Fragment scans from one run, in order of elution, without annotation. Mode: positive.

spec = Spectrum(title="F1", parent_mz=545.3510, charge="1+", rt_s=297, data=[(415.2238,32),(457.3361,23),(478.3382,49),(485.3074,36),(487.4286,32),(509.2762,29),(510.3683,38),(526.5867,26),(527.4023,100),(528.2744,94)])

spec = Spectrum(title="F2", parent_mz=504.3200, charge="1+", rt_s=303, data=[(97.0646,7),(99.0441,4),(113.0599,3),(115.0753,3),(123.0808,3),(217.0993,2),(319.1096,8),(375.1728,100),(431.2357,58),(487.2981,13)])

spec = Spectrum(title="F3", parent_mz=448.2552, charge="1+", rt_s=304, data=[(123.0946,15),(169.0632,25),(318.2644,24),(355.6579,45),(371.2411,14),(403.2609,19),(413.2593,29),(429.4004,37),(430.3385,44),(431.2046,100)])

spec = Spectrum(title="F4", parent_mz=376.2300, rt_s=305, data=[(97.0730,11),(99.0405,30),(113.0149,7),(157.0167,48),(169.1213,8),(319.1242,43),(320.0949,100),(341.1338,32),(358.2711,15),(359.1538,79)])

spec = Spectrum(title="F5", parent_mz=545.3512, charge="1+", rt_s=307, data=[(415.2219,22),(478.1368,25),(485.2911,38),(487.3530,34),(489.1361,32),(510.3365,25),(526.6172,21),(527.4780,85),(528.4224,74),(545.3502,100)])

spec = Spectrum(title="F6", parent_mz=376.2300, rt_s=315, data=[(97.0648,4),(99.0441,11),(115.0761,3),(141.0917,3),(142.0993,3),(157.0864,4),(263.0469,15),(264.0509,18),(319.1100,38),(320.1137,100)])

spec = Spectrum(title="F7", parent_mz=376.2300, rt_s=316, data=[(97.0838,6),(99.0599,20),(113.0824,7),(157.1178,24),(299.1968,5),(319.0894,48),(320.1382,100),(341.1257,21),(358.3616,13),(359.1726,46)])

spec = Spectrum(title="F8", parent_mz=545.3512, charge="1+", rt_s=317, data=[(277.7751,5),(300.0128,5),(321.8082,7),(478.3921,14),(510.4497,5),(526.7225,6),(527.4958,17),(528.3057,10),(536.2876,100),(537.1683,26)])

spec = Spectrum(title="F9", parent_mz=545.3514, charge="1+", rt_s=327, data=[(415.2810,16),(443.1357,13),(478.7849,46),(483.5214,13),(499.4099,16),(509.3885,20),(510.3757,21),(513.4754,15),(527.3568,100),(528.4084,46)])

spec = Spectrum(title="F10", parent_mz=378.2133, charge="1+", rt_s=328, data=[(97.1292,34),(99.0436,55),(111.0750,23),(113.0397,35),(115.1065,35),(123.1395,23),(157.0289,49),(342.9335,28),(360.3038,89),(361.2088,100)])

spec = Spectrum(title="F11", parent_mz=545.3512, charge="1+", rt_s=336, data=[(100.0763,3),(104.1076,2),(155.1864,2),(184.0738,6),(272.0992,2),(272.2592,78),(273.2626,100),(273.9178,2),(274.2655,41),(518.5178,2)])

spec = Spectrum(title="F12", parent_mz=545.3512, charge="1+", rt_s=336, data=[(272.2982,97),(273.2801,100),(274.2646,17),(459.1230,1),(527.4189,5),(528.3505,3)])

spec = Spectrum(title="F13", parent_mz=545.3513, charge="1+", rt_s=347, data=[(185.1648,22),(355.2316,23),(427.4781,24),(444.7315,45),(457.1802,30),(485.3714,27),(487.2229,27),(509.4543,26),(527.4934,100),(528.4534,48)])

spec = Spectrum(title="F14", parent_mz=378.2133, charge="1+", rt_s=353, data=[(97.1055,31),(99.0898,48),(101.0468,24),(113.1098,25),(115.0766,28),(157.1202,34),(248.2332,27),(322.2674,23),(360.3284,92),(361.2256,100)])

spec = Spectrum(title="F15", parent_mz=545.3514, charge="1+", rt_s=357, data=[(333.2252,10),(357.1363,20),(424.0900,19),(457.3105,16),(471.3813,14),(498.4613,23),(510.3547,13),(526.5859,26),(527.4291,100),(528.5003,28)])

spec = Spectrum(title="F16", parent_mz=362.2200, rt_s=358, data=[(97.1182,12),(101.1231,7),(111.1324,9),(113.1025,17),(123.1426,8),(157.1464,11),(232.1774,9),(327.2867,10),(344.3426,23),(345.1869,100)])

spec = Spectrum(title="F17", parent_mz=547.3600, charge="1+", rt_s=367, data=[(417.3474,9),(451.3137,11),(459.2357,9),(487.2258,27),(488.3541,15),(489.4228,8),(512.2739,11),(529.3771,46),(530.3522,27),(547.3546,100)])

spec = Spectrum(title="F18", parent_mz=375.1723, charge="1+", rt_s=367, data=[(263.0475,46),(319.1103,100),(375.1731,61)])

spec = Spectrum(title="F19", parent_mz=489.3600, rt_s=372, data=[(359.1904,1),(360.2401,1),(377.1807,2),(432.3297,5),(433.2550,16),(471.5538,11),(472.3635,100),(489.3638,3)])

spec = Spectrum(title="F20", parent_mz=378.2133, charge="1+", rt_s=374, data=[(97.1113,28),(99.1005,42),(113.0837,28),(115.1536,36),(123.1572,32),(157.1155,53),(318.1358,32),(359.4315,29),(360.3374,100),(361.1650,73)])

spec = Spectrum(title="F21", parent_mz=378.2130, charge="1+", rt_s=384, data=[(99.1211,53),(111.0933,32),(113.1330,35),(115.1001,50),(123.1570,32),(157.1480,52),(342.4066,30),(359.3200,36),(360.2994,100),(361.1794,87)])

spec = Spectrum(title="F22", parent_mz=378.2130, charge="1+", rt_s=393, data=[(97.0697,28),(99.0608,40),(111.1423,20),(115.0598,27),(123.1210,18),(141.1337,21),(157.0087,40),(359.2728,21),(360.2415,100),(361.1763,55)])

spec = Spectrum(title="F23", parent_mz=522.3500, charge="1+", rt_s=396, data=[(104.1071,3),(124.9994,1),(184.0738,100),(185.0775,38),(186.0782,29),(504.3386,3)])

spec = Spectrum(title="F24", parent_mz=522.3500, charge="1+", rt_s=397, data=[(124.9605,1),(184.0618,79),(185.0611,32),(186.0559,23),(463.3430,1),(502.3443,4),(503.4059,22),(504.3524,100)])

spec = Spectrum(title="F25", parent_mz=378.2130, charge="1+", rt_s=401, data=[(99.0341,66),(109.1166,25),(113.0888,30),(115.0857,36),(141.1491,29),(157.1032,39),(248.1248,33),(318.2333,25),(360.4026,100),(361.3081,45)])

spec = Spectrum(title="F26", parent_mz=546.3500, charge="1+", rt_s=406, data=[(104.1071,40),(105.1103,14),(125.0001,2),(167.9807,2),(184.0739,100),(185.0775,36),(186.0781,22),(527.3344,3),(528.3365,10),(546.3458,18)])

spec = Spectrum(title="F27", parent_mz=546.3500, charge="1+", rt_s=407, data=[(184.0583,35),(185.0547,12),(186.0914,4),(485.2639,1),(526.6520,6),(527.3547,100),(528.3511,91),(529.3599,35)])

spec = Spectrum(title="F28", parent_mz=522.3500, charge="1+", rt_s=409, data=[(104.1070,43),(105.1103,13),(125.0002,2),(184.0738,100),(185.0774,37),(186.0780,23),(339.2803,2),(503.3331,4),(504.3368,10),(522.3467,22)])

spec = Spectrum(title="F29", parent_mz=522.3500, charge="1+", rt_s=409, data=[(184.0791,30),(185.0808,12),(186.1491,5),(502.4921,5),(503.4007,65),(504.3990,100)])

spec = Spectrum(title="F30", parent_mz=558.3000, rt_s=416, data=[(104.1071,100),(133.0862,3),(283.2647,2),(319.1953,4),(443.1887,3),(455.1880,4),(499.2233,71),(502.2615,5),(506.7383,1),(558.2932,34)])

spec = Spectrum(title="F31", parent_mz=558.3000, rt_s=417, data=[(371.3480,6),(372.2193,9),(497.2126,2),(499.2346,100),(502.2646,5),(506.7966,6),(539.4675,3),(540.4440,12),(541.3324,8),(549.8154,2)])

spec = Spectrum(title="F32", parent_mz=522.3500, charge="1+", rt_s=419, data=[(104.1071,45),(105.1104,14),(124.9999,2),(184.0739,100),(185.0776,38),(186.0782,29),(339.2791,2),(461.2071,3),(504.3363,10),(522.3474,26)])

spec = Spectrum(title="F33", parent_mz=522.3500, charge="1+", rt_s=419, data=[(184.0774,25),(185.0603,10),(186.1000,6),(461.2788,2),(502.4344,4),(503.4530,37),(504.3818,100),(505.0349,3)])

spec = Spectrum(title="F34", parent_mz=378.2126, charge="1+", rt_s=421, data=[(97.0364,37),(99.0782,41),(115.0076,29),(122.9670,22),(157.0881,42),(248.1800,30),(318.1802,33),(359.3842,35),(360.2528,100),(361.2270,76)])

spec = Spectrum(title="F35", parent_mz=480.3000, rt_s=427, data=[(337.2415,9),(338.3073,22),(339.3356,23),(418.2938,3),(419.3348,4),(420.3021,2),(460.3613,4),(461.3544,62),(462.3279,100),(463.3194,3)])

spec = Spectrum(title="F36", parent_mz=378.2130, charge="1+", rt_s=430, data=[(99.0320,57),(111.0703,27),(113.0732,35),(115.0226,50),(123.0679,27),(156.9601,36),(248.1910,32),(359.3199,34),(360.2288,100),(361.1675,92)])

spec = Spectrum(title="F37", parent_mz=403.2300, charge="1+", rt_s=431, data=[(273.1774,8),(283.2855,47),(284.2513,11),(291.1028,11),(329.1003,100),(343.2732,20),(361.2241,14),(367.4033,8),(385.3154,57),(386.3284,13)])

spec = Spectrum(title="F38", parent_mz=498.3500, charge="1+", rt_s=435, data=[(104.1071,5),(105.1104,1),(125.0006,1),(184.0738,100),(185.0775,37),(186.0782,26),(479.3326,1),(480.3365,3),(498.3463,3)])

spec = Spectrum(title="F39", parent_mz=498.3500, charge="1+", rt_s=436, data=[(104.1433,2),(125.0387,2),(184.0345,100),(185.0729,35),(186.1447,14),(439.3180,1),(478.4212,3),(479.3983,93),(480.3800,65),(481.2788,2)])

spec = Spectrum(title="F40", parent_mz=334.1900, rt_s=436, data=[(97.1301,27),(113.1548,24),(115.0807,25),(157.0896,20),(169.1251,30),(171.0988,24),(215.1464,29),(299.1920,21),(316.2603,67),(317.1165,100)])

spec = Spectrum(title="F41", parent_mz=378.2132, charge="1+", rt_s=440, data=[(99.0708,52),(101.0192,23),(113.0552,29),(115.1482,32),(156.9931,57),(248.1143,23),(318.2692,31),(343.2070,24),(360.3171,100),(361.3001,77)])

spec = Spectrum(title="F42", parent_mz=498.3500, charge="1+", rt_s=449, data=[(104.1071,37),(105.1104,11),(125.0005,1),(184.0739,100),(185.0775,31),(186.0783,16),(314.2782,2),(479.3341,6),(480.3360,7),(498.3470,15)])

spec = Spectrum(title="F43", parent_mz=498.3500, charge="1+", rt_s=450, data=[(104.1377,5),(105.1440,2),(184.0799,24),(185.0776,7),(479.3827,100),(480.2902,14)])

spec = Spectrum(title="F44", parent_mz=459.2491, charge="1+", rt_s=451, data=[(146.9525,88),(313.3063,100),(335.2973,16),(415.2346,34),(441.3610,16),(442.3113,5)])

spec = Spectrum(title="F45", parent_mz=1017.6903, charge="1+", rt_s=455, data=[(104.1072,16),(125.0002,2),(184.0739,100),(258.1109,1),(478.3310,5),(496.3416,28),(504.3465,2),(522.3574,7)])

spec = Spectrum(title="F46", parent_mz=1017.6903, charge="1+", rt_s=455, data=[(478.3984,15),(496.4021,98),(497.1814,3),(504.4175,12),(510.4404,9),(522.4074,100),(536.4377,7),(625.5304,43),(679.4716,8),(958.7661,3)])

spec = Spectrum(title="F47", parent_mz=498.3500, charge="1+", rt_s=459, data=[(104.1071,42),(105.1104,14),(184.0739,100),(185.0776,36),(186.0782,24),(314.2781,2),(315.2826,2),(479.3350,3),(480.3368,8),(498.3472,12)])

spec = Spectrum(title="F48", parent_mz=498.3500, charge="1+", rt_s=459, data=[(184.0598,32),(185.0539,13),(186.1740,4),(478.4356,4),(479.3951,100),(480.3784,69)])

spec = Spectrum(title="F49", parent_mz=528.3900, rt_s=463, data=[(104.1071,45),(184.0738,100),(258.1108,2),(345.3279,2),(510.3844,11),(528.3947,37)])

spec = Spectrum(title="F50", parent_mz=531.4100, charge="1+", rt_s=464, data=[(104.1071,41),(105.1103,12),(125.0001,2),(184.0739,100),(185.0775,33),(186.0782,19),(347.3389,2),(348.3408,2),(512.3932,6),(513.3964,9)])

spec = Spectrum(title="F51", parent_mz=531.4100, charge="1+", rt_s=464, data=[(184.0677,23),(185.0653,7),(186.1145,2),(511.5993,2),(512.4688,100),(513.4088,36)])

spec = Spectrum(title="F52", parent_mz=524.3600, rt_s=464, data=[(184.1034,22),(185.0970,6),(505.3827,100),(506.3187,19)])

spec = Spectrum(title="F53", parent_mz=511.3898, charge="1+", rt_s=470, data=[(184.0938,11),(452.3791,100),(453.1187,4),(492.3957,8),(493.4051,9)])

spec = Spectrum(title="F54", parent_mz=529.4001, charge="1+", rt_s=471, data=[(124.9526,1),(184.0501,36),(185.0724,6),(511.4429,59),(512.3991,100),(513.0248,3)])

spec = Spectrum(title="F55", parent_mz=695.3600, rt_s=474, data=[(307.2988,19),(565.2047,39),(574.1682,18),(635.3089,29),(637.3924,55),(640.0647,19),(656.6951,26),(677.4645,24),(678.3578,20),(686.7582,100)])

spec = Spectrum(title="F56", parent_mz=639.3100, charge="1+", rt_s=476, data=[(337.0246,3),(338.0278,4),(393.0874,5),(394.0907,9),(395.0926,7),(526.1852,19),(527.1879,31),(582.2476,33),(583.2506,100),(639.3135,15)])

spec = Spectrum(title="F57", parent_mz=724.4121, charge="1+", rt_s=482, data=[(594.4642,32),(621.0445,22),(638.5908,20),(663.4946,39),(666.5740,21),(689.5631,52),(692.5148,24),(705.5485,29),(706.5367,100),(707.5457,73)])

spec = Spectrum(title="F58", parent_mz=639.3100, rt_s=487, data=[(283.2639,2),(311.2943,2),(393.0836,2),(394.0909,4),(395.0925,3),(526.1852,8),(527.1876,18),(582.2478,21),(583.2510,100),(639.3132,32)])

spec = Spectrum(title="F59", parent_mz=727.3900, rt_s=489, data=[(184.0739,2),(369.1833,15),(370.1866,2),(557.2070,5),(613.2706,40),(614.2740,10),(669.3329,100),(670.3375,31),(671.3450,2),(727.3872,25)])

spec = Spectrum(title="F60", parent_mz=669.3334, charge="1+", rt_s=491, data=[(181.0266,16),(245.0946,7),(283.1104,12),(313.1210,29),(369.1836,100),(383.1996,4),(501.1454,4),(557.2086,55),(613.2712,98),(669.3336,48)])

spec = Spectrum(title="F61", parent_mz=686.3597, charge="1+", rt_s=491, data=[(133.0865,8),(184.0743,17),(226.0637,16),(230.0944,21),(241.0632,16),(245.0946,27),(369.1825,6),(386.2100,100),(401.2098,87),(457.1580,6)])

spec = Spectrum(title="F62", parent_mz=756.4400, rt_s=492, data=[(122.0813,4),(133.0863,8),(184.0740,8),(369.1842,19),(557.2054,10),(613.2716,45),(614.2753,8),(669.3331,100),(670.3391,19),(756.4395,12)])

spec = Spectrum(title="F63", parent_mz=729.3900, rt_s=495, data=[(541.3627,1),(631.5125,2),(669.3890,12),(670.3671,65),(671.3668,100),(672.2399,3),(685.4705,1),(693.8057,1),(710.9094,2),(711.5859,3)])

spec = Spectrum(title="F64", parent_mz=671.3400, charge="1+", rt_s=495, data=[(181.0265,34),(313.1208,33),(314.1243,27),(369.1835,77),(370.1872,100),(371.1897,29),(558.2111,61),(559.2136,32),(614.2738,93),(615.2775,57)])

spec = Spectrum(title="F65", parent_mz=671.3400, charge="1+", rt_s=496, data=[(369.1992,4),(370.1899,5),(371.1807,1),(557.2833,2),(558.2585,5),(559.2327,2),(613.4416,13),(614.3459,100),(615.2087,38)])

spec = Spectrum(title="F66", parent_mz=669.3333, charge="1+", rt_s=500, data=[(181.0267,17),(245.0945,7),(283.1106,11),(313.1211,29),(369.1837,100),(383.1995,3),(501.1464,4),(557.2086,53),(613.2713,96),(669.3334,45)])

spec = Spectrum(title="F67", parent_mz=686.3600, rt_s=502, data=[(122.0800,7),(133.0860,38),(177.1120,9),(184.0739,100),(255.2312,9),(367.1665,9),(368.1721,13),(535.1317,7),(612.2551,6),(627.3145,7)])

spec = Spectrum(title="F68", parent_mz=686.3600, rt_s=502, data=[(184.0599,7),(431.1363,8),(468.1459,5),(626.3944,7),(627.4586,13),(628.3397,6),(651.4787,13),(667.6693,6),(668.4351,33),(669.4603,100)])

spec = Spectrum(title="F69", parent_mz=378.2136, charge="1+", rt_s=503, data=[(97.0647,4),(99.0441,6),(115.0755,4),(123.0811,2),(131.0703,2),(141.0910,3),(318.2100,3),(319.1950,100),(320.2006,4),(337.2054,5)])

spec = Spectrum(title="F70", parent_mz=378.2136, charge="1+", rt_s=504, data=[(97.0325,4),(99.0444,8),(113.0446,5),(157.0584,7),(318.3846,5),(319.2439,100),(320.2545,6),(343.2360,6),(360.3262,17),(361.3673,17)])

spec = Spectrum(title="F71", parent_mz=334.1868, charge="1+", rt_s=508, data=[(113.1009,17),(115.1158,29),(123.1592,17),(149.1017,15),(157.1356,17),(169.1420,32),(171.0547,31),(215.1777,18),(316.2698,82),(317.2095,100)])

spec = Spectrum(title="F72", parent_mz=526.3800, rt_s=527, data=[(124.9477,2),(184.0783,91),(185.0415,34),(186.0478,21),(199.0994,1),(283.2772,2),(506.4650,5),(507.4095,46),(508.3644,100),(509.3851,10)])

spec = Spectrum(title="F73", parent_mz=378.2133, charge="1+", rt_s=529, data=[(97.1330,40),(99.0357,75),(113.0566,39),(115.1350,40),(157.0849,67),(318.2354,36),(343.2543,36),(359.3839,38),(360.3099,96),(361.2365,100)])

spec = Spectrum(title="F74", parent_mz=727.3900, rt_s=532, data=[(483.3290,33),(495.2507,33),(539.2317,31),(597.4731,80),(629.4697,45),(639.5086,38),(667.5866,52),(669.5180,76),(708.5894,47),(709.5226,100)])

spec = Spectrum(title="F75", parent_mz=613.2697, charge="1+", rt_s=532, data=[(181.0267,8),(189.0318,6),(227.0477,6),(245.0947,9),(283.1105,13),(313.1210,100),(369.1838,27),(501.1456,8),(557.2086,66),(613.2714,25)])

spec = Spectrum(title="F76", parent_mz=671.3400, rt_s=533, data=[(313.1205,13),(314.1241,11),(369.1834,44),(370.1872,61),(371.1895,26),(558.2114,34),(559.2133,26),(614.2737,97),(615.2772,100),(671.3300,69)])

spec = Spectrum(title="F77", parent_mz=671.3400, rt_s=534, data=[(369.1729,4),(370.2120,6),(558.2585,6),(575.3885,4),(593.3707,8),(613.5306,18),(614.3494,100),(615.2246,56),(639.3222,4),(653.4524,8)])

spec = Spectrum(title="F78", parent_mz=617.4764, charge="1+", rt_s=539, data=[(337.2213,100),(339.2343,67),(557.4509,3),(598.4748,4),(599.4312,19),(600.3875,6)])

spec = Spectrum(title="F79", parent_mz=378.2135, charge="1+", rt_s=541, data=[(97.1298,36),(99.1130,45),(115.0685,28),(123.0788,31),(141.0718,36),(157.1652,42),(343.2231,22),(359.2264,22),(360.2946,97),(361.1931,100)])

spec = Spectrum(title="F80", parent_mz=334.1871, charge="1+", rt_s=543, data=[(97.0154,24),(101.1353,23),(113.1032,24),(115.0254,17),(169.0174,25),(171.1525,21),(215.1212,27),(299.2390,18),(316.2021,45),(317.1043,100)])

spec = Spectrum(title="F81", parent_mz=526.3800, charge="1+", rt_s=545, data=[(184.0834,22),(185.0711,7),(186.0917,1),(507.4207,100),(508.3151,26)])

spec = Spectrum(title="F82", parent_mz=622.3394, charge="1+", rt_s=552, data=[(184.0638,4),(341.2042,4),(459.3111,4),(503.2318,10),(506.3043,10),(562.2945,100),(563.2753,15),(603.4864,5),(604.4359,16),(605.3957,7)])

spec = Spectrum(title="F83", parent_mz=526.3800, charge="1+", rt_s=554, data=[(125.1153,1),(184.0804,30),(185.1051,12),(186.1480,5),(506.4277,5),(507.4723,70),(508.4463,100),(509.3561,2)])

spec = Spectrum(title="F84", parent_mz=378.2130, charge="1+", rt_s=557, data=[(97.1298,23),(99.0569,46),(110.9981,28),(115.0836,21),(123.0478,22),(141.1380,25),(157.0334,35),(248.1758,20),(360.3355,100),(361.2736,76)])

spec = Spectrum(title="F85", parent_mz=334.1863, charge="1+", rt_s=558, data=[(97.0667,25),(101.1059,16),(113.0087,14),(115.0951,13),(149.0492,15),(169.1303,27),(171.1466,24),(215.1692,19),(316.2652,51),(317.1390,100)])

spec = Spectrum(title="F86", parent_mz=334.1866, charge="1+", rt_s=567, data=[(97.1277,28),(101.0476,25),(113.1542,23),(115.0146,20),(157.1974,17),(169.2144,26),(171.1151,19),(215.1653,23),(316.2491,62),(317.2516,100)])

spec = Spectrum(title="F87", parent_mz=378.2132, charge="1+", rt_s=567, data=[(99.0683,58),(113.1235,26),(115.0960,41),(141.1424,24),(157.0365,59),(248.2606,28),(318.1860,34),(343.2844,31),(360.3257,100),(361.1686,84)])

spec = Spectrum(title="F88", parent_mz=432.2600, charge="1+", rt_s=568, data=[(283.3216,6),(313.2564,5),(321.0796,6),(345.2129,6),(373.2400,10),(375.3391,7),(397.3464,12),(398.2507,5),(415.3883,100),(416.2497,40)])

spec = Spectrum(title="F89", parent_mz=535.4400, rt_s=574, data=[(375.3553,10),(377.3373,7),(391.3022,10),(457.4108,11),(467.4251,21),(485.4302,26),(499.4179,24),(503.4063,16),(517.4080,100),(535.4345,25)])

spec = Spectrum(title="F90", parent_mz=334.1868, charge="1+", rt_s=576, data=[(97.1283,27),(99.1388,19),(101.0787,36),(113.0481,20),(167.1230,19),(169.1081,22),(171.1414,22),(299.1868,19),(316.3644,52),(317.2064,100)])

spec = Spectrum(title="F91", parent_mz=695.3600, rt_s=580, data=[(453.3042,31),(565.3120,63),(591.2477,34),(607.4006,34),(635.4717,68),(637.4598,43),(659.4772,56),(676.6017,30),(677.4805,100),(678.5038,31)])

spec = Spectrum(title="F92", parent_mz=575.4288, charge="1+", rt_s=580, data=[(295.2014,34),(297.1945,34),(387.4712,7),(403.3448,8),(461.3756,11),(515.3750,7),(517.2932,6),(539.4659,17),(556.6672,9),(557.4911,100)])

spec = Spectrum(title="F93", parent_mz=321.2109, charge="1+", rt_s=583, data=[(193.1019,7),(233.1122,15),(261.1255,26),(263.2504,13),(275.2149,15),(277.1908,8),(279.1799,16),(285.1464,14),(303.1725,100),(304.1245,16)])

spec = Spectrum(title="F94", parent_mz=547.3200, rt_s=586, data=[(417.2954,19),(459.1889,17),(487.3074,36),(488.5337,9),(489.3890,14),(511.3980,13),(512.2774,12),(528.6050,47),(529.4379,100),(530.3583,43)])

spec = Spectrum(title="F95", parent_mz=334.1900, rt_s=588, data=[(99.0706,20),(101.0740,18),(113.1535,19),(169.1518,30),(171.1625,20),(215.1778,24),(274.2825,16),(299.2443,18),(316.1777,36),(317.1911,100)])

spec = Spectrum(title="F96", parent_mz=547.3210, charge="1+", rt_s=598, data=[(417.2792,16),(459.4231,11),(487.3272,22),(489.4018,9),(503.4294,9),(511.5518,12),(512.3796,9),(528.5308,36),(529.4488,100),(530.3878,42)])

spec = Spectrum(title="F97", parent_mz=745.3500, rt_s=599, data=[(133.0863,8),(184.0748,8),(387.1458,6),(429.3813,5),(453.0539,5),(575.1736,7),(631.2393,42),(687.2985,100),(717.8405,7),(745.3440,29)])

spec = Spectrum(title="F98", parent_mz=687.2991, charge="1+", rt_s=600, data=[(147.1175,3),(198.9930,28),(239.0479,3),(275.0247,3),(331.0876,34),(387.1501,78),(519.1120,19),(575.1746,91),(631.2377,100),(687.3002,19)])

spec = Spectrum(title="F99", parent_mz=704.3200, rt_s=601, data=[(184.0388,3),(385.3208,2),(569.0640,5),(651.6273,1),(669.4277,1),(673.2279,2),(685.7693,2),(687.2567,100),(695.2219,66),(696.0253,11)])

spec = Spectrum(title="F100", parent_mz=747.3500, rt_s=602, data=[(184.1348,3),(547.3092,3),(617.3829,5),(687.3760,18),(688.3536,43),(689.3401,100),(712.4675,2),(728.4741,3),(729.5874,18),(730.6181,9)])

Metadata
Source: Homo sapiens
Acquired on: LTQ Velos ETD
Method: LC-MS/MS lipidomics, positive mode
Material: blood plasma
Data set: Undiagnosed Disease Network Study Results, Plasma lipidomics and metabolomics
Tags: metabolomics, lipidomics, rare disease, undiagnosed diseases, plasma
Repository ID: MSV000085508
